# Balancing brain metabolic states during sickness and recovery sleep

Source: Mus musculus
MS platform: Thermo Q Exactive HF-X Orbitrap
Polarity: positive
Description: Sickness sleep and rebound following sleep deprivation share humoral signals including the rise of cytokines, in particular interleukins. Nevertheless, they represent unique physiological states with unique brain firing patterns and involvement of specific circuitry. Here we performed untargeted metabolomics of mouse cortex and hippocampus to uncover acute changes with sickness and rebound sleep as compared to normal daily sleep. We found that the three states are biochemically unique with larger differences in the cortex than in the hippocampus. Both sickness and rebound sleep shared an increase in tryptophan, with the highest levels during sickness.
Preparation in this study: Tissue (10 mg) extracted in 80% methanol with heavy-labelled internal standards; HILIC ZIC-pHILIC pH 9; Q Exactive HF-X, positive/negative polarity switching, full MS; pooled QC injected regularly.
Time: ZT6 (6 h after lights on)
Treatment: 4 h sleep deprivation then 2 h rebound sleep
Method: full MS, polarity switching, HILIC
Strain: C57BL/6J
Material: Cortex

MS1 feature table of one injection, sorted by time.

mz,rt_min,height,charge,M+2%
372.0450,10.02,5.4e5,-,-
196.9611,10.04,6.3e6,-,-
459.9021,10.04,4.5e6,1,4
84.0443,10.04,1.8e6,-,-
116.0107,10.04,1.6e6,-,-
164.0082,10.04,1.0e6,-,-
465.0777,10.04,7.7e5,1,-
142.0304,10.04,4.1e5,-,-
142.0408,10.04,3.7e5,-,-
416.8599,10.06,4.6e6,1,3
140.0107,10.06,4.1e6,-,-
203.0525,10.06,2.6e6,1,-
97.0284,10.06,2.0e6,-,-
335.0732,10.06,1.9e6,1,-
81.0335,10.06,1.8e6,-,-
317.9900,10.06,1.2e6,-,-
88.1120,10.06,1.0e6,-,-
127.0390,10.06,6.9e5,-,-
433.8868,10.06,3.0e5,-,-
481.8841,10.06,3.0e5,-,-
135.1015,10.08,3.0e6,-,-
400.9002,10.08,1.1e6,-,-
181.0706,10.08,7.1e5,-,-
443.9423,10.08,4.5e5,-,-
514.8369,10.08,3.5e5,-,-
248.0527,10.08,3.2e5,-,-
120.9661,10.08,3.1e5,-,-
274.9478,10.09,6.7e5,-,-
439.9123,10.09,3.5e5,-,-
336.8936,10.11,1.5e6,-,-
383.1155,10.11,7.3e5,-,-
438.8418,10.11,3.7e5,-,-
205.0818,10.11,3.5e5,-,-
262.1396,10.11,3.2e5,-,-
494.8469,10.11,3.1e5,-,-
203.0526,10.13,3.6e6,1,-
128.1070,10.13,3.0e6,-,-
122.0811,10.13,2.8e6,-,-
437.1332,10.13,2.2e6,1,-
244.0790,10.13,6.8e5,-,-
171.0052,10.13,4.6e5,-,-
257.0895,10.13,3.1e5,-,-
152.0706,10.13,3.0e5,-,-
109.0284,10.15,3.3e6,1,-
216.0866,10.15,1.8e6,1,-
256.9275,10.15,8.6e5,-,-
382.9590,10.15,4.0e5,-,-
389.1315,10.15,3.7e5,-,-
285.1207,10.17,1.8e6,1,-
402.0557,10.17,1.2e6,-,-
278.0633,10.17,1.0e6,-,-
212.0893,10.17,6.7e5,-,-
194.0845,10.19,4.7e6,-,-
86.0600,10.19,1.7e6,-,-
283.0186,10.19,1.3e6,-,-
212.1028,10.19,4.0e5,-,-
451.1665,10.19,3.3e5,-,-
562.1543,10.21,1.4e6,1,-
84.0808,10.21,5.4e5,-,-
482.1975,10.21,4.6e5,-,-
144.1019,10.23,4.5e6,1,-
124.0968,10.23,2.0e6,-,-
707.0964,10.23,3.5e5,-,-
152.0553,10.23,3.3e5,-,-
112.0505,10.24,5.2e6,1,-
588.0862,10.24,8.3e5,1,-
219.1339,10.24,6.7e5,-,-
212.0892,10.24,5.7e5,-,-
116.1070,10.24,3.4e5,-,-
276.1552,10.24,3.2e5,-,-
268.1024,10.26,1.9e6,1,-
346.0406,10.26,1.1e6,1,-
623.0309,10.26,6.1e5,-,-
469.0491,10.26,4.3e5,-,-
507.0340,10.26,3.0e5,-,-
223.0746,10.28,5.1e6,1,4
148.0604,10.28,3.1e6,-,-
88.0215,10.28,3.2e5,-,-
247.1399,10.30,3.1e5,-,-
128.1069,10.32,3.1e6,-,-
136.0618,10.32,3.0e6,-,-
124.0869,10.32,2.8e6,-,-
191.0662,10.32,1.5e6,1,-
176.9615,10.32,1.1e6,-,-
122.0811,10.34,3.2e6,-,-
219.0052,10.34,1.8e6,1,-
276.1955,10.34,6.0e5,-,-
225.0157,10.34,4.3e5,-,-
316.9039,10.34,3.8e5,-,-
243.0262,10.36,2.8e6,1,-
132.1018,10.36,2.1e6,-,-
261.0367,10.36,1.7e6,-,-
237.0157,10.36,1.1e6,-,-
144.9821,10.36,8.1e5,-,-
273.0366,10.36,6.7e5,-,-
313.0291,10.36,4.8e5,-,-
135.1015,10.38,3.1e6,-,-
193.9978,10.38,2.7e6,-,-
343.0396,10.38,4.1e5,-,-
303.0472,10.39,2.1e6,1,-
97.0283,10.39,8.5e5,-,-
665.0383,10.41,5.0e5,1,-
708.0806,10.41,3.8e5,-,-
546.0278,10.41,3.4e5,-,-
97.0283,10.43,1.3e6,-,-
580.9728,10.43,1.0e6,1,-
589.0434,10.43,9.5e5,1,-
426.9907,10.43,8.2e5,-,-
502.9857,10.43,6.9e5,-,-
809.0107,10.43,4.9e5,-,-
584.0881,10.45,3.7e6,1,4
86.0600,10.45,1.6e6,-,-
194.0845,10.49,4.8e6,-,-
132.0767,10.49,3.9e6,-,-
291.1295,10.49,3.7e6,1,-
114.0661,10.51,4.8e6,-,-
239.1388,10.51,2.9e6,-,-
124.0869,10.51,2.7e6,-,-
212.0898,10.51,8.5e5,-,-
567.9690,10.51,3.8e5,-,-
529.9844,10.53,1.5e6,1,-
346.1256,10.53,8.2e5,-,-
193.1335,10.53,3.4e5,-,-
912.0040,10.53,3.4e5,-,-
431.1018,10.54,5.7e6,1,8
529.9719,10.54,2.1e6,1,10
422.0353,10.54,1.3e6,-,-
871.0601,10.54,1.2e6,1,-
427.0946,10.54,1.1e6,1,-
262.0504,10.54,4.8e5,-,-
649.0214,10.54,4.1e5,-,-
768.0666,10.54,3.7e5,-,-
126.9988,10.54,3.4e5,-,-
627.9485,10.54,3.3e5,-,-
136.0617,10.56,3.2e6,-,-
727.1222,10.56,9.3e5,1,-
683.9661,10.56,6.2e5,1,-
212.1198,10.56,5.3e5,-,-
570.9985,10.56,4.6e5,1,-
365.0619,10.56,3.7e5,-,-
212.0712,10.58,4.0e5,-,-
386.0467,10.60,1.2e6,1,-
538.0828,10.60,8.9e5,-,-
540.0287,10.60,8.7e5,-,-
442.0420,10.60,4.0e5,-,-
135.1015,10.64,2.8e6,-,-
243.0739,10.64,2.0e6,1,-
624.0944,10.64,3.4e5,-,-
128.1069,10.66,2.8e6,-,-
127.0389,10.66,2.5e6,1,-
242.6418,10.66,2.2e6,2,-
744.0816,10.68,8.3e5,1,-
320.1084,10.68,4.6e5,-,-
225.0157,10.70,4.0e6,1,-
283.0186,10.70,3.7e6,1,-
127.0389,10.70,3.6e6,1,-
521.0661,10.70,2.9e6,1,-
207.0052,10.70,1.8e6,-,-
243.0262,10.70,1.2e6,-,-
543.0479,10.70,5.9e5,-,-
109.0284,10.70,5.1e5,-,-
298.9925,10.70,5.1e5,-,-
458.9822,10.70,4.6e5,-,-
503.0552,10.70,4.0e5,-,-
372.5445,10.70,3.9e5,-,-
402.0555,10.70,3.6e5,-,-
364.0997,10.70,3.5e5,-,-
260.0762,10.70,3.2e5,-,-
496.1419,10.70,3.1e5,-,-
418.9898,10.70,2.9e5,-,-
278.0632,10.71,5.2e6,1,-
98.9841,10.71,4.4e6,-,-
375.1141,10.71,7.7e5,1,-
205.1181,10.71,6.1e5,-,-
339.0138,10.71,6.0e5,-,-
234.0769,10.71,3.8e5,-,-
205.0024,10.73,4.4e5,-,-
360.1494,10.73,3.2e5,-,-
263.0871,10.75,3.1e6,1,-
437.0003,10.75,2.7e6,1,-
408.1607,10.75,2.4e6,1,-
343.0533,10.75,1.6e6,-,-
609.1879,10.75,9.5e5,-,-
565.1272,10.75,3.9e5,-,-
254.9482,10.75,3.3e5,-,-
84.0443,10.77,5.7e6,1,-
287.0869,10.77,2.7e6,-,-
552.8443,10.77,1.7e6,-,-
102.0549,10.77,1.7e6,-,-
657.0249,10.77,1.2e6,-,-
76.2730,10.77,8.6e5,-,-
241.0816,10.77,7.6e5,-,-
621.3174,10.77,7.6e5,-,-
76.2737,10.77,6.3e5,-,-
269.0765,10.77,5.8e5,-,-
306.0939,10.77,5.3e5,-,-
245.0767,10.77,4.9e5,-,-
612.9639,10.77,4.8e5,-,-
404.0250,10.77,4.3e5,-,-
481.0611,10.77,4.1e5,-,-
136.0392,10.77,4.0e5,-,-
125.0709,10.79,1.9e6,-,-
158.0447,10.79,9.5e5,-,-
249.0715,10.79,4.3e5,-,-
240.1421,10.79,4.1e5,-,-
187.0001,10.81,2.2e6,-,-
362.9637,10.81,6.6e5,-,-
621.1920,10.81,6.1e5,-,-
194.1175,10.81,5.7e5,-,-
204.0265,10.81,4.9e5,-,-
176.9841,10.83,1.1e6,-,-
140.9946,10.83,4.8e5,-,-
176.9891,10.85,4.6e6,-,-
176.9641,10.85,2.6e6,-,-
194.0190,10.85,2.3e6,-,-
257.9773,10.85,2.2e6,-,-
239.9668,10.85,2.1e6,-,-
176.9631,10.85,1.4e6,-,-
176.9795,10.85,1.1e6,-,-
177.6575,10.85,7.9e5,-,-
176.2886,10.85,7.9e5,-,-
409.8519,10.85,7.4e5,-,-
710.0762,10.85,7.1e5,-,-
194.0122,10.85,4.3e5,-,-
354.8708,10.85,4.1e5,-,-
194.0465,10.85,4.0e5,-,-
351.0143,10.85,3.9e5,-,-
193.2142,10.85,3.7e5,-,-
165.1134,10.85,2.9e5,-,-
550.8679,10.86,4.5e6,1,-
88.2330,10.86,4.0e6,-,-
415.9304,10.86,2.9e6,1,9
726.8309,10.86,1.4e6,1,-
545.9250,10.86,1.2e6,-,-
721.8881,10.86,7.0e5,-,-
902.7953,10.86,6.5e5,-,-
202.1800,10.86,5.0e5,-,-
78.3165,10.86,4.0e5,-,-
897.8523,10.86,3.6e5,-,-
88.2322,10.88,5.3e6,-,-
374.9040,10.88,3.1e6,1,16
95.9965,10.88,1.9e6,-,-
194.9946,10.88,1.4e6,-,-
315.9413,10.88,9.8e5,-,-
97.0048,10.88,6.0e5,-,-
710.3623,10.88,3.6e5,-,-
95.9953,10.88,3.5e5,-,-
538.1615,10.88,3.4e5,-,-
80.9730,10.88,3.3e5,-,-
111.0440,10.88,3.1e5,-,-
352.9245,10.90,4.2e6,-,-
195.0010,10.90,4.0e6,-,-
352.9903,10.90,2.4e6,-,-
552.8564,10.90,2.0e6,-,-
194.9816,10.90,1.8e6,-,-
140.0106,10.90,1.3e6,-,-
392.9145,10.90,1.3e6,-,-
238.0376,10.90,1.2e6,-,-
132.2228,10.90,6.4e5,-,-
314.9435,10.90,5.7e5,-,-
585.8159,10.90,5.0e5,-,-
410.9455,10.90,4.3e5,-,-
78.3172,10.90,3.5e5,-,-
238.9713,10.90,3.2e5,-,-
376.8927,10.92,2.8e6,-,-
352.9512,10.92,1.2e6,-,-
176.9279,10.92,1.0e6,-,-
291.0817,10.92,6.5e5,-,-
132.2243,10.92,5.1e5,-,-
193.9484,10.92,4.2e5,-,-
251.1275,10.92,3.8e5,-,-
159.9638,10.92,3.8e5,-,-
194.0199,10.94,2.5e6,-,-
393.9194,10.94,6.7e5,-,-
728.8206,10.94,5.3e5,-,-
882.8295,10.94,4.3e5,-,-
408.8544,10.94,4.0e5,-,-
450.8786,10.94,3.2e5,-,-
176.9747,10.96,5.6e6,-,-
176.9782,10.96,3.0e6,-,-
194.0018,10.96,2.6e6,-,-
352.9447,10.96,2.4e6,-,-
193.9766,10.96,2.3e6,-,-
613.1585,10.96,1.2e6,-,-
194.0059,10.96,8.3e5,-,-
709.9329,10.96,7.8e5,-,-
308.0806,10.96,5.6e5,-,-
193.9874,10.96,5.2e5,-,-
259.9751,10.96,4.1e5,-,-
218.1103,10.96,4.0e5,-,-
101.0709,10.96,3.3e5,-,-
176.9535,10.97,4.0e6,-,-
220.1819,10.97,3.6e5,-,-
176.9854,10.99,1.1e6,-,-
176.9596,10.99,9.0e5,-,-
621.1915,10.99,4.6e5,-,-
146.9803,10.99,4.4e5,-,-
172.1160,10.99,3.2e5,-,-
194.0045,11.01,1.2e6,-,-
621.4426,11.01,1.0e6,-,-
214.0991,11.01,5.7e5,-,-
194.0082,11.01,5.4e5,-,-
176.9302,11.01,5.4e5,-,-
176.2885,11.03,4.7e5,-,-
710.0777,11.03,4.6e5,-,-
373.5522,11.03,3.9e5,-,-
171.1490,11.03,3.5e5,-,-
176.9669,11.05,4.1e6,-,-
193.9935,11.05,1.9e6,-,-
91.0542,11.05,9.5e5,-,-
176.9278,11.05,5.9e5,-,-
114.0549,11.05,4.3e5,-,-
260.1965,11.07,4.3e6,1,-
126.1025,11.09,3.6e6,-,-
263.0870,11.09,1.4e6,-,-
109.0759,11.09,9.9e5,-,-
710.2196,11.09,5.1e5,-,-
245.0766,11.09,5.0e5,-,-
164.0667,11.09,3.6e5,-,-
327.2523,11.09,3.6e5,-,-
213.0941,11.09,3.4e5,-,-
709.7901,11.10,6.0e5,-,-
249.0715,11.12,8.0e5,-,-
100.0756,11.14,9.2e5,-,-
176.2886,11.14,4.4e5,-,-
118.0861,11.16,6.1e6,-,-
176.9909,11.16,2.8e6,-,-
104.0705,11.18,5.3e6,-,-
124.0869,11.18,2.5e6,1,-
74.0963,11.18,7.0e5,-,-
123.0402,11.18,4.8e5,-,-
212.1014,11.18,3.9e5,-,-
659.6689,11.18,3.6e5,-,-
105.1102,11.20,4.2e6,-,-
205.1545,11.20,1.4e6,1,-
188.1154,11.22,1.7e6,2,-
104.1148,11.22,7.5e5,-,-
90.0913,11.22,4.3e5,-,-
484.9750,11.22,3.9e5,-,-
104.0979,11.24,1.0e6,-,-
104.1148,11.24,7.6e5,-,-
212.0889,11.24,4.7e5,-,-
375.2233,11.24,4.4e5,-,-
259.0211,11.24,4.3e5,-,-
105.1035,11.24,3.9e5,-,-
176.9672,11.25,2.4e6,-,-
659.9001,11.27,4.2e5,-,-
259.9661,11.29,4.5e5,-,-
444.0308,11.31,1.3e6,1,-
193.9926,11.31,1.1e6,-,-
194.0205,11.31,8.5e5,-,-
98.9841,11.33,3.4e6,-,-
194.0006,11.33,3.0e6,-,-
105.1039,11.33,1.0e6,-,-
619.9947,11.33,3.9e5,-,-
352.9521,11.33,3.9e5,-,-
176.9526,11.35,2.6e6,-,-
95.9965,11.35,7.4e5,-,-
354.9139,11.37,3.3e5,-,-
148.0967,11.37,3.3e5,-,-
709.9331,11.37,3.0e5,-,-
98.9841,11.38,3.6e6,-,-
352.9471,11.38,8.5e5,-,-
195.9769,11.38,5.5e5,-,-
212.1006,11.38,4.5e5,-,-
90.0913,11.38,4.0e5,-,-
104.1102,11.40,6.6e5,-,-
139.0025,11.42,1.1e6,-,-
129.0181,11.42,1.1e6,-,-
147.0287,11.42,6.4e5,-,-
193.0342,11.42,5.2e5,-,-
111.0076,11.42,4.1e5,-,-
709.7894,11.42,3.1e5,-,-
352.9221,11.44,7.9e5,-,-
212.0890,11.44,4.7e5,-,-
265.1113,11.46,7.3e5,-,-
176.9868,11.46,3.6e5,-,-
193.1335,11.46,3.1e5,-,-
104.0705,11.48,5.7e6,-,-
135.1014,11.48,3.0e6,-,-
176.9536,11.48,1.3e6,-,-
659.7465,11.48,4.6e5,-,-
157.0131,11.48,3.2e5,-,-
243.0262,11.48,3.1e5,-,-
779.5159,11.50,3.1e5,-,-
217.1069,11.51,2.8e6,-,-
414.8617,11.51,4.1e5,-,-
225.0156,11.51,3.0e5,-,-
692.9303,11.53,7.0e5,-,-
614.7715,11.53,4.5e5,1,35
207.0051,11.53,3.9e5,-,-
341.0029,11.55,5.2e6,1,-
114.0661,11.55,4.2e6,-,-
176.9522,11.55,1.8e6,-,-
406.1448,11.55,5.5e5,-,-
127.0389,11.55,4.6e5,-,-
868.8939,11.55,3.1e5,-,-
178.9752,11.57,3.0e6,-,-
516.9666,11.57,2.2e6,1,-
176.9667,11.57,1.7e6,-,-
